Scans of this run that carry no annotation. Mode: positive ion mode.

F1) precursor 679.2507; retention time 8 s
pk 337.104 54,
pk 338.110 10,
pk 339.112 3,
pk 365.136 100,
pk 366.140 22,
pk 367.138 3

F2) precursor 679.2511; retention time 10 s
pk 337.049 2,
pk 337.106 49,
pk 338.108 8,
pk 339.109 2,
pk 365.061 2,
pk 365.137 100,
pk 366.140 28,
pk 367.149 3

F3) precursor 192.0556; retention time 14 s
pk 85.028 13,
pk 97.027 15,
pk 101.008 37,
pk 111.001 9,
pk 111.029 7,
pk 113.008 35,
pk 115.010 8,
pk 119.018 73,
pk 120.020 9,
pk 121.017 10,
pk 123.005 13,
pk 131.019 92,
pk 132.020 15,
pk 133.015 17,
pk 133.034 12,
pk 135.044 7,
pk 137.029 29,
pk 143.018 49,
pk 144.023 9,
pk 145.035 24,
pk 147.018 9,
pk 149.028 56,
pk 150.030 10,
pk 155.019 63,
pk 156.025 14,
pk 157.034 13,
pk 161.029 46,
pk 162.031 14,
pk 163.041 11,
pk 167.018 8,
pk 173.030 100,
pk 174.029 11,
pk 175.023 11,
pk 175.046 8,
pk 185.030 35,
pk 186.032 7

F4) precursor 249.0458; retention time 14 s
pk 101.008 37,
pk 105.002 6,
pk 113.009 25,
pk 119.019 54,
pk 120.019 8,
pk 121.014 6,
pk 129.003 44,
pk 131.018 60,
pk 132.016 7,
pk 133.018 15,
pk 137.027 24,
pk 141.004 7,
pk 143.019 27,
pk 145.033 8,
pk 147.014 100,
pk 148.017 13,
pk 149.029 46,
pk 155.020 53,
pk 156.020 8,
pk 157.034 8,
pk 159.013 12,
pk 161.029 42,
pk 163.039 7,
pk 165.025 12,
pk 167.015 8,
pk 170.996 7,
pk 171.015 18,
pk 173.029 77,
pk 174.030 12,
pk 175.028 13,
pk 177.024 11,
pk 183.013 8,
pk 185.029 9,
pk 189.020 7,
pk 203.040 7,
pk 221.047 12

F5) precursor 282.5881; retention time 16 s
pk 85.029 11,
pk 97.027 15,
pk 98.976 7,
pk 119.018 12,
pk 127.039 28,
pk 129.027 8,
pk 131.018 15,
pk 132.035 10,
pk 135.032 9,
pk 138.036 16,
pk 143.019 38,
pk 144.034 17,
pk 145.033 13,
pk 147.039 22,
pk 149.030 8,
pk 155.019 52,
pk 156.020 10,
pk 156.045 9,
pk 161.030 41,
pk 162.039 8,
pk 167.018 11,
pk 173.029 100,
pk 174.037 18,
pk 175.029 13,
pk 183.051 27,
pk 185.030 36,
pk 186.036 10,
pk 187.034 8,
pk 189.008 8,
pk 191.038 13,
pk 192.056 31,
pk 197.030 10,
pk 203.039 36,
pk 221.051 18,
pk 227.038 11,
pk 245.051 14

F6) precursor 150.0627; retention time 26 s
pk 77.039 15,
pk 95.049 30,
pk 96.052 4,
pk 105.035 100,
pk 106.045 6,
pk 108.080 3

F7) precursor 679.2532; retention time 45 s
pk 243.099 2,
pk 337.104 52,
pk 338.110 9,
pk 339.113 2,
pk 365.137 100,
pk 366.139 22,
pk 367.142 4

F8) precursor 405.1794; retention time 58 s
pk 105.032 4,
pk 125.097 3,
pk 129.021 3,
pk 143.103 4,
pk 159.033 4,
pk 181.052 10,
pk 199.062 35,
pk 200.067 6,
pk 215.039 3,
pk 217.074 100,
pk 218.082 8,
pk 227.059 13,
pk 235.087 32,
pk 236.086 5,
pk 245.069 80,
pk 246.073 12,
pk 263.079 42,
pk 264.081 3,
pk 341.160 4

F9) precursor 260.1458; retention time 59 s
pk 67.054 7,
pk 95.050 6,
pk 107.085 8,
pk 109.040 11,
pk 112.112 5,
pk 118.045 12,
pk 125.095 12,
pk 127.052 19,
pk 143.106 14,
pk 144.059 15,
pk 151.070 9,
pk 153.063 6,
pk 155.040 6,
pk 162.080 11,
pk 165.089 7,
pk 171.085 100,
pk 179.003 8,
pk 180.091 49,
pk 181.054 6,
pk 183.095 6,
pk 198.147 7,
pk 199.065 23,
pk 200.077 6,
pk 215.021 7,
pk 217.076 51,
pk 224.164 6,
pk 235.085 7

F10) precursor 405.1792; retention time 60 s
pk 149.057 13,
pk 177.043 5,
pk 181.050 6,
pk 183.105 6,
pk 199.063 27,
pk 215.026 6,
pk 217.074 100,
pk 218.078 8,
pk 227.058 9,
pk 235.083 32,
pk 245.069 71,
pk 246.073 14,
pk 263.079 35,
pk 264.078 5

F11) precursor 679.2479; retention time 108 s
pk 243.091 2,
pk 337.105 53,
pk 338.106 12,
pk 339.107 3,
pk 365.036 2,
pk 365.135 100,
pk 366.139 20,
pk 367.143 3

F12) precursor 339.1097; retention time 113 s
pk 95.048 6,
pk 105.033 32,
pk 163.074 22,
pk 169.050 5,
pk 235.051 6,
pk 337.104 100,
pk 339.107 6

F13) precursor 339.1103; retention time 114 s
pk 105.033 32,
pk 149.062 6,
pk 163.078 18,
pk 235.044 7,
pk 261.029 5,
pk 337.054 5,
pk 337.104 100,
pk 339.112 6

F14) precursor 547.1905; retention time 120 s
pk 233.033 1,
pk 233.077 13,
pk 234.082 2,
pk 235.091 1,
pk 337.103 100,
pk 338.108 25,
pk 339.109 4,
pk 407.058 1

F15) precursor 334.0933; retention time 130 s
pk 105.033 28,
pk 106.035 3,
pk 149.059 100,
pk 150.063 11,
pk 179.005 1,
pk 197.011 2,
pk 215.020 2

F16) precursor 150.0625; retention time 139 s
pk 77.038 19,
pk 95.049 28,
pk 105.035 100,
pk 106.036 7,
pk 107.031 4,
pk 123.078 5

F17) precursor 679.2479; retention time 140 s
pk 337.103 53,
pk 338.105 10,
pk 365.044 3,
pk 365.134 100,
pk 366.139 23,
pk 367.144 4

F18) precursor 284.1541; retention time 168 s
pk 105.069 6,
pk 119.085 9,
pk 123.080 9,
pk 131.085 7,
pk 135.081 12,
pk 153.054 6,
pk 163.075 15,
pk 165.086 11,
pk 167.068 28,
pk 168.075 6,
pk 179.068 7,
pk 189.090 7,
pk 195.100 7,
pk 223.105 6,
pk 233.067 14,
pk 247.128 11,
pk 265.139 100,
pk 266.144 18,
pk 281.137 8,
pk 282.137 10,
pk 284.154 43

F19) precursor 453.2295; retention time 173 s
pk 105.033 3,
pk 181.048 2,
pk 225.107 6,
pk 233.067 2,
pk 239.123 9,
pk 251.122 4,
pk 259.083 3,
pk 435.217 59,
pk 436.222 15,
pk 437.226 2,
pk 451.209 17,
pk 453.226 100

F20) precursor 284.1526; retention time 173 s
pk 99.043 7,
pk 105.031 7,
pk 109.066 7,
pk 121.064 9,
pk 125.059 16,
pk 133.102 8,
pk 135.080 12,
pk 137.061 7,
pk 145.106 14,
pk 149.059 8,
pk 167.070 7,
pk 178.998 7,
pk 197.011 13,
pk 205.120 10,
pk 207.100 8,
pk 233.069 7,
pk 241.079 8,
pk 247.128 8,
pk 265.140 100,
pk 266.143 29,
pk 267.122 7,
pk 282.130 8,
pk 284.153 43

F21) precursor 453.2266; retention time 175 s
pk 203.056 4,
pk 225.107 9,
pk 239.125 35,
pk 251.117 7,
pk 291.109 4,
pk 435.218 59,
pk 436.221 16,
pk 451.216 17,
pk 453.226 100

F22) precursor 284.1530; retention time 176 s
pk 91.056 9,
pk 109.064 9,
pk 121.066 8,
pk 131.083 10,
pk 143.085 9,
pk 145.099 8,
pk 177.091 12,
pk 189.092 9,
pk 196.132 10,
pk 197.010 11,
pk 205.120 10,
pk 215.022 11,
pk 215.056 11,
pk 215.104 9,
pk 219.094 8,
pk 229.074 7,
pk 265.138 100,
pk 266.147 16,
pk 284.153 42

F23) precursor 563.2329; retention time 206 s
pk 181.048 1,
pk 227.059 5,
pk 245.068 8,
pk 246.075 2,
pk 247.092 6,
pk 261.040 5,
pk 263.078 21,
pk 264.085 2,
pk 267.155 27,
pk 268.160 2,
pk 279.049 2,
pk 281.079 1,
pk 281.136 1,
pk 283.148 1,
pk 285.129 4,
pk 291.118 2,
pk 299.063 2,
pk 299.093 4,
pk 299.145 2,
pk 301.094 34,
pk 302.099 6,
pk 303.114 2,
pk 305.136 4,
pk 307.151 2,
pk 317.069 6,
pk 319.104 100,
pk 320.107 15,
pk 321.126 13,
pk 321.165 3,
pk 322.132 2,
pk 322.170 1,
pk 323.144 3,
pk 337.101 6,
pk 342.118 1,
pk 365.137 1,
pk 563.234 5

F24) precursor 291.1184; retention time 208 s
pk 115.037 4,
pk 131.082 5,
pk 145.099 5,
pk 149.059 4,
pk 151.111 7,
pk 153.091 4,
pk 167.143 5,
pk 209.150 8,
pk 215.021 6,
pk 247.087 5,
pk 291.117 100

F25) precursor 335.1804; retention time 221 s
pk 95.048 1,
pk 105.033 56,
pk 106.036 4,
pk 118.999 2,
pk 137.015 1,
pk 145.016 7,
pk 149.059 18,
pk 150.061 3,
pk 160.991 6,
pk 163.026 15,
pk 179.001 14,
pk 180.004 1,
pk 181.037 12,
pk 197.011 28,
pk 198.015 3,
pk 207.053 10,
pk 215.021 47,
pk 216.024 3,
pk 217.023 1,
pk 225.064 7,
pk 230.068 100,
pk 231.070 4,
pk 232.065 2,
pk 233.032 3,
pk 241.037 1,
pk 249.041 6,
pk 267.052 28,
pk 268.054 3,
pk 285.062 43,
pk 286.066 5,
pk 287.072 1,
pk 289.054 1,
pk 335.179 5

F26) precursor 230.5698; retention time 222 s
pk 56.966 2,
pk 77.038 5,
pk 95.049 9,
pk 100.991 3,
pk 105.033 100,
pk 106.036 9,
pk 117.000 2,
pk 119.000 3,
pk 137.010 2,
pk 145.016 4,
pk 149.058 57,
pk 150.061 9,
pk 160.990 14,
pk 161.995 1,
pk 163.026 6,
pk 179.000 30,
pk 180.006 3,
pk 181.037 3,
pk 184.009 1,
pk 197.011 60,
pk 198.017 3,
pk 201.000 1,
pk 202.012 1,
pk 215.021 85,
pk 216.023 7,
pk 217.026 2,
pk 219.014 3

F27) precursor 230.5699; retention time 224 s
pk 56.966 4,
pk 77.037 5,
pk 95.048 11,
pk 96.052 2,
pk 100.988 1,
pk 105.033 100,
pk 106.036 8,
pk 117.002 2,
pk 119.001 2,
pk 145.018 2,
pk 149.059 55,
pk 150.061 7,
pk 151.066 2,
pk 160.989 14,
pk 163.026 4,
pk 179.000 28,
pk 180.004 3,
pk 181.037 5,
pk 182.992 1,
pk 184.001 2,
pk 197.011 55,
pk 198.012 4,
pk 215.021 65,
pk 216.025 7,
pk 217.023 2,
pk 219.009 1

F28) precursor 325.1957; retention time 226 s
pk 99.042 5,
pk 105.032 19,
pk 107.085 4,
pk 111.081 3,
pk 119.084 3,
pk 121.065 3,
pk 123.042 4,
pk 123.079 6,
pk 125.057 4,
pk 125.097 3,
pk 133.099 3,
pk 135.077 2,
pk 137.096 4,
pk 139.032 3,
pk 147.079 3,
pk 149.060 7,
pk 149.098 4,
pk 157.101 3,
pk 161.094 3,
pk 163.027 4,
pk 163.073 2,
pk 163.111 3,
pk 179.000 4,
pk 181.039 5,
pk 197.010 12,
pk 207.051 4,
pk 215.021 11,
pk 230.070 19,
pk 247.086 3,
pk 265.141 5,
pk 267.051 6,
pk 268.056 3,
pk 285.062 13,
pk 323.144 24,
pk 323.178 13,
pk 325.196 100

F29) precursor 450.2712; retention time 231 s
pk 80.053 18,
pk 89.062 33,
pk 102.068 17,
pk 133.084 37,
pk 153.092 18,
pk 155.097 18,
pk 161.095 17,
pk 165.086 25,
pk 197.012 19,
pk 203.068 19,
pk 215.015 22,
pk 221.139 34,
pk 223.092 31,
pk 233.082 28,
pk 237.107 35,
pk 247.082 18,
pk 249.144 46,
pk 257.069 38,
pk 267.054 24,
pk 275.079 100,
pk 279.071 21,
pk 283.078 17,
pk 301.093 40,
pk 335.147 20,
pk 393.224 29,
pk 433.219 33,
pk 435.272 18,
pk 447.209 20,
pk 448.235 24

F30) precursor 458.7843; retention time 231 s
pk 89.056 5,
pk 102.067 2,
pk 124.080 3,
pk 133.086 6,
pk 144.077 3,
pk 149.058 3,
pk 167.109 2,
pk 177.091 3,
pk 177.113 3,
pk 179.106 3,
pk 201.087 2,
pk 231.094 2,
pk 233.077 100,
pk 234.080 13,
pk 245.064 3,
pk 249.144 19,
pk 250.146 3,
pk 251.125 2,
pk 251.159 8,
pk 253.149 2,
pk 263.085 2,
pk 267.056 3,
pk 271.101 3,
pk 301.096 5,
pk 456.231 4

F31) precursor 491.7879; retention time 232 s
pk 80.053 12,
pk 89.060 51,
pk 131.069 11,
pk 133.085 100,
pk 134.085 13,
pk 144.077 31,
pk 149.057 12,
pk 166.089 17,
pk 177.112 32,
pk 233.077 47,
pk 234.082 15,
pk 240.114 12,
pk 247.081 11,
pk 249.114 11,
pk 249.139 17,
pk 251.125 17,
pk 251.163 11,
pk 265.137 21,
pk 267.109 13,
pk 267.156 35,
pk 279.120 16,
pk 279.157 29,
pk 281.131 44,
pk 281.169 31,
pk 283.079 16,
pk 283.148 47,
pk 285.063 25,
pk 293.136 21,
pk 301.092 43,
pk 303.110 14,
pk 303.141 24,
pk 319.107 31,
pk 321.120 12,
pk 489.223 18,
pk 489.250 22

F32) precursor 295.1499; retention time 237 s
pk 95.084 7,
pk 97.026 4,
pk 99.043 4,
pk 105.033 4,
pk 105.069 4,
pk 107.049 9,
pk 107.086 8,
pk 109.063 5,
pk 111.077 5,
pk 121.100 4,
pk 123.074 5,
pk 125.059 4,
pk 129.069 4,
pk 133.098 4,
pk 135.079 3,
pk 145.100 8,
pk 147.114 9,
pk 149.094 11,
pk 153.090 5,
pk 157.099 4,
pk 163.111 5,
pk 173.093 5,
pk 175.106 5,
pk 178.994 5,
pk 197.010 11,
pk 215.018 12,
pk 229.071 6,
pk 267.159 3,
pk 277.147 6,
pk 293.136 7,
pk 293.175 8,
pk 295.149 100

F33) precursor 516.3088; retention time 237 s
pk 80.053 10,
pk 89.059 12,
pk 102.069 9,
pk 107.084 7,
pk 125.089 6,
pk 133.085 32,
pk 135.117 7,
pk 149.061 7,
pk 166.089 6,
pk 177.109 9,
pk 193.160 12,
pk 211.167 11,
pk 229.162 6,
pk 233.075 18,
pk 234.080 7,
pk 249.145 7,
pk 261.107 6,
pk 277.099 15,
pk 277.137 11,
pk 289.137 6,
pk 291.158 5,
pk 293.128 5,
pk 303.123 9,
pk 305.135 100,
pk 306.138 16,
pk 307.148 7,
pk 307.186 7,
pk 309.168 7,
pk 313.102 6,
pk 317.088 6,
pk 327.142 5,
pk 337.097 7,
pk 347.088 7,
pk 513.244 7,
pk 514.230 6

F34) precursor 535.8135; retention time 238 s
pk 89.059 64,
pk 109.064 12,
pk 133.084 100,
pk 134.090 12,
pk 144.077 33,
pk 149.058 22,
pk 165.088 12,
pk 166.087 31,
pk 175.106 12,
pk 177.113 40,
pk 185.076 14,
pk 221.137 15,
pk 233.075 14,
pk 265.100 12,
pk 265.142 19,
pk 267.157 14,
pk 277.095 35,
pk 277.137 12,
pk 279.147 12,
pk 281.136 24,
pk 281.167 19,
pk 283.152 21,
pk 295.154 15,
pk 307.144 21,
pk 323.142 41,
pk 325.122 39,
pk 325.160 14,
pk 333.064 14,
pk 335.180 29,
pk 337.101 57,
pk 347.165 18,
pk 375.197 12,
pk 513.273 14,
pk 533.190 15,
pk 533.283 45,
pk 534.277 12

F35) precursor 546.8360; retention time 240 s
pk 89.059 3,
pk 102.067 2,
pk 131.065 2,
pk 133.086 10,
pk 144.078 2,
pk 155.102 2,
pk 177.112 6,
pk 193.121 2,
pk 207.137 2,
pk 231.096 2,
pk 233.077 17,
pk 234.079 3,
pk 237.108 2,
pk 249.144 2,
pk 259.082 2,
pk 265.143 2,
pk 267.152 3,
pk 279.157 2,
pk 281.103 2,
pk 305.132 2,
pk 307.148 2,
pk 319.149 2,
pk 321.125 3,
pk 321.170 3,
pk 322.133 2,
pk 323.175 2,
pk 333.156 2,
pk 335.181 6,
pk 336.186 3,
pk 337.102 100,
pk 338.105 21,
pk 339.108 4,
pk 361.155 2,
pk 365.139 4,
pk 365.189 2,
pk 545.284 2

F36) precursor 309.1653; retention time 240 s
pk 93.069 7,
pk 99.042 4,
pk 105.034 4,
pk 105.070 4,
pk 107.085 6,
pk 108.043 6,
pk 109.064 8,
pk 109.100 6,
pk 119.083 9,
pk 123.074 6,
pk 125.059 7,
pk 125.094 9,
pk 131.085 6,
pk 133.100 7,
pk 135.074 7,
pk 137.091 4,
pk 139.073 5,
pk 147.116 7,
pk 149.061 6,
pk 149.095 8,
pk 151.072 5,
pk 151.110 7,
pk 156.075 19,
pk 157.101 4,
pk 161.098 4,
pk 165.089 4,
pk 189.125 5,
pk 215.140 3,
pk 219.058 3,
pk 243.088 4,
pk 261.096 7,
pk 265.175 7,
pk 307.149 11,
pk 307.186 15,
pk 309.164 100

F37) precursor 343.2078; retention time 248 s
pk 93.070 6,
pk 95.048 5,
pk 95.083 6,
pk 99.044 5,
pk 105.032 100,
pk 106.035 11,
pk 107.085 6,
pk 109.064 10,
pk 109.099 6,
pk 111.080 10,
pk 123.080 10,
pk 123.116 12,
pk 125.058 12,
pk 125.093 11,
pk 127.109 6,
pk 131.082 5,
pk 135.079 7,
pk 139.071 7,
pk 145.102 5,
pk 147.116 7,
pk 149.095 5,
pk 151.073 6,
pk 153.092 7,
pk 159.117 5,
pk 163.073 97,
pk 163.109 8,
pk 164.077 15,
pk 165.087 5,
pk 167.106 5,
pk 181.051 8,
pk 195.102 5,
pk 221.117 8,
pk 225.118 5,
pk 233.154 11,
pk 273.178 5,
pk 285.061 5

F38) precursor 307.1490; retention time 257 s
pk 93.067 13,
pk 95.046 10,
pk 95.085 13,
pk 105.033 8,
pk 105.070 15,
pk 107.084 10,
pk 109.068 11,
pk 111.078 10,
pk 123.078 14,
pk 125.094 13,
pk 127.075 8,
pk 133.096 8,
pk 135.080 10,
pk 135.114 9,
pk 136.072 8,
pk 147.080 9,
pk 147.113 9,
pk 149.092 17,
pk 157.103 8,
pk 161.092 8,
pk 163.109 8,
pk 165.090 8,
pk 181.084 11,
pk 193.037 8,
pk 206.157 8,
pk 215.022 9,
pk 262.215 29,
pk 287.122 8,
pk 290.208 100,
pk 291.211 30,
pk 305.137 14,
pk 305.172 10,
pk 307.148 43

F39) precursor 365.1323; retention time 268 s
pk 95.082 14,
pk 97.063 12,
pk 99.043 15,
pk 107.083 14,
pk 109.061 16,
pk 123.081 13,
pk 125.093 18,
pk 127.112 12,
pk 133.099 15,
pk 149.060 16,
pk 153.092 13,
pk 163.112 16,
pk 165.125 23,
pk 231.135 13,
pk 251.098 14,
pk 259.128 20,
pk 307.188 24,
pk 347.181 13,
pk 349.163 22,
pk 349.208 14,
pk 363.174 49,
pk 363.209 69,
pk 365.131 100

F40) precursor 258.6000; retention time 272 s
pk 56.965 2,
pk 77.037 2,
pk 95.048 3,
pk 105.033 100,
pk 106.035 14,
pk 117.000 1,
pk 133.015 1,
pk 151.027 1,
pk 160.989 4,
pk 163.074 45,
pk 164.077 6,
pk 179.000 14,
pk 180.005 1,
pk 191.057 1,
pk 193.015 1,
pk 197.010 25,
pk 198.015 2,
pk 209.068 1,
pk 211.027 2,
pk 215.020 33,
pk 216.023 3,
pk 217.019 1,
pk 219.013 1,
pk 229.034 2,
pk 233.032 2

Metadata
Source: Homo sapiens
Mass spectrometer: maXis
Preparation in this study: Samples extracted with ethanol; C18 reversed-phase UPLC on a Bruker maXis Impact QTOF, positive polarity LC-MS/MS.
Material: skin swab
Method: C18 RP-UPLC maXis Impact positive mode
Clinical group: healthy late preterm infant
Keywords: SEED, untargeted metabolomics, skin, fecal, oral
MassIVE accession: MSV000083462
